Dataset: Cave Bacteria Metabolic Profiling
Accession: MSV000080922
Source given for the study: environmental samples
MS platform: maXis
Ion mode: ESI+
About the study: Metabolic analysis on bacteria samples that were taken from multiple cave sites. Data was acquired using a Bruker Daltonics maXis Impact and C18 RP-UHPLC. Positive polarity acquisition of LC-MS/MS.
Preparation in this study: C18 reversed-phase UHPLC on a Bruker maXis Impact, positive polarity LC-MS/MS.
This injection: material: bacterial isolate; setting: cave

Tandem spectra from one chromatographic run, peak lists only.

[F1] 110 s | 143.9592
# m/z abundance
67.916 5
74.937 5
97.969 5
98.960 10
100.112 13
100.936 6
100.956 5
101.955 5
103.955 31
104.957 5
104.971 6
105.950 8
111.947 5
115.966 5
116.971 23
117.975 7
118.967 19
119.966 4
121.966 100
122.972 4
123.964 4
126.969 14
127.051 5
128.072 5
131.961 28
132.975 5
133.886 5
133.958 4

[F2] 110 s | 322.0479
# m/z abundance
127.017 4
152.994 3
153.980 9
167.012 4
186.008 7
197.974 3
201.018 8
213.020 4
215.034 16
215.984 6
221.876 3
227.984 19
229.999 15
230.986 6
233.045 4
245.995 25
248.010 16
249.017 4
260.011 74
261.004 9
276.006 3
278.022 86
279.026 8
290.022 86
291.025 11
308.032 100
309.035 11
322.046 55

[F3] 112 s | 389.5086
# m/z abundance
133.970 21
149.023 100
150.027 14
151.005 12
159.972 13
160.982 12
170.974 12
188.976 20
212.091 10
221.083 10
232.949 10
238.933 14
240.907 10
242.198 11
246.914 12
263.836 10
269.889 10
269.941 11
286.969 14
314.716 14
316.963 10
320.874 10
332.906 13
334.901 13
337.846 15
365.162 11
366.337 11
375.972 10

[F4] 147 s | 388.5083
# m/z abundance
96.961 9
113.964 11
115.957 10
123.129 11
125.995 10
149.022 100
158.086 9
163.038 11
165.004 11
185.996 9
186.998 9
195.077 9
212.085 13
246.873 9
254.093 10
267.126 10
270.072 9
273.131 12
282.127 9
295.196 11
305.134 11
313.208 10
320.807 9
327.187 9
331.156 9
335.006 11
341.208 10
364.228 10

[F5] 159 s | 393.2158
# m/z abundance
108.080 15
112.969 17
114.117 17
120.979 15
128.955 14
149.022 100
150.025 30
152.961 16
165.042 20
204.054 17
228.808 20
229.059 17
233.061 14
236.032 15
239.099 17
245.093 26
254.144 15
275.109 16
286.938 15
307.140 23
311.167 48
322.115 15
322.215 21
327.161 37
329.176 38
347.187 23
354.200 16
365.192 19

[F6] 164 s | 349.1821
# m/z abundance
136.072 5
156.144 7
158.075 6
165.012 6
166.002 7
167.082 5
181.052 5
197.970 7
200.014 5
223.035 7
229.072 5
250.944 5
254.908 6
261.034 5
261.089 5
266.150 5
288.901 5
294.878 6
300.124 6
303.262 7
304.191 6
309.154 5
309.197 6
316.966 7
327.675 7
331.005 6
347.202 10
349.182 100

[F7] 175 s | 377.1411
# m/z abundance
51.976 12
86.063 12
95.084 12
132.963 13
147.134 11
159.006 10
165.012 11
172.096 18
172.117 10
205.017 12
225.059 16
228.084 13
231.096 15
261.138 15
269.859 11
293.174 12
299.343 12
313.204 14
318.124 10
318.855 12
319.135 100
320.137 27
321.144 13
331.216 19
331.816 11
354.193 12
356.202 10
377.140 98

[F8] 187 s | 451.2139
# m/z abundance
82.929 2
86.959 2
95.088 2
148.064 1
200.135 2
201.075 2
226.926 2
263.133 2
266.052 2
269.895 2
290.061 2
295.223 2
296.208 2
297.921 2
301.127 2
301.872 2
313.194 2
315.199 2
329.001 2
332.033 2
341.242 3
359.245 4
377.256 2
386.138 2
393.209 25
394.218 6
395.217 2
451.214 100

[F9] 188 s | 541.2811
# m/z abundance
56.994 3
158.085 3
172.094 5
233.064 3
253.074 2
322.196 3
334.141 2
359.253 4
368.161 3
377.194 3
379.263 3
409.503 3
413.067 3
424.492 3
442.830 2
457.124 3
460.155 2
478.968 2
480.488 3
481.270 3
510.394 3
516.208 2
523.272 46
524.274 10
524.716 3
525.296 4
533.090 2
541.281 100

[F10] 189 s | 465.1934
# m/z abundance
84.961 2
99.055 2
153.072 2
158.971 2
172.094 3
183.037 3
239.151 2
247.092 2
247.179 2
250.907 2
252.116 2
275.865 2
291.933 2
298.305 2
313.205 2
315.167 2
332.200 2
339.195 3
349.185 4
355.182 2
360.403 2
374.435 2
378.763 2
407.187 39
408.192 10
409.192 5
420.196 3
465.193 100

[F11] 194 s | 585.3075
# m/z abundance
79.990 8
172.098 5
187.115 5
194.115 5
199.149 5
233.067 6
250.934 5
277.098 6
331.949 5
344.337 5
376.388 6
393.994 5
400.972 5
413.257 5
450.488 5
454.225 5
475.992 8
484.452 7
492.002 6
525.276 5
541.255 10
542.026 5
542.265 7
558.017 21
567.296 38
568.294 10
583.309 7
585.308 100

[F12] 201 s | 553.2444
# m/z abundance
96.011 3
115.963 3
120.075 3
172.093 3
173.114 3
199.135 3
208.101 4
228.135 3
268.109 3
269.987 3
287.831 3
292.096 3
295.186 3
333.142 3
337.097 3
337.361 3
341.029 3
375.413 3
393.134 3
434.429 3
437.234 4
453.948 3
495.238 25
496.231 7
497.262 3
519.506 3
520.462 3
553.245 100
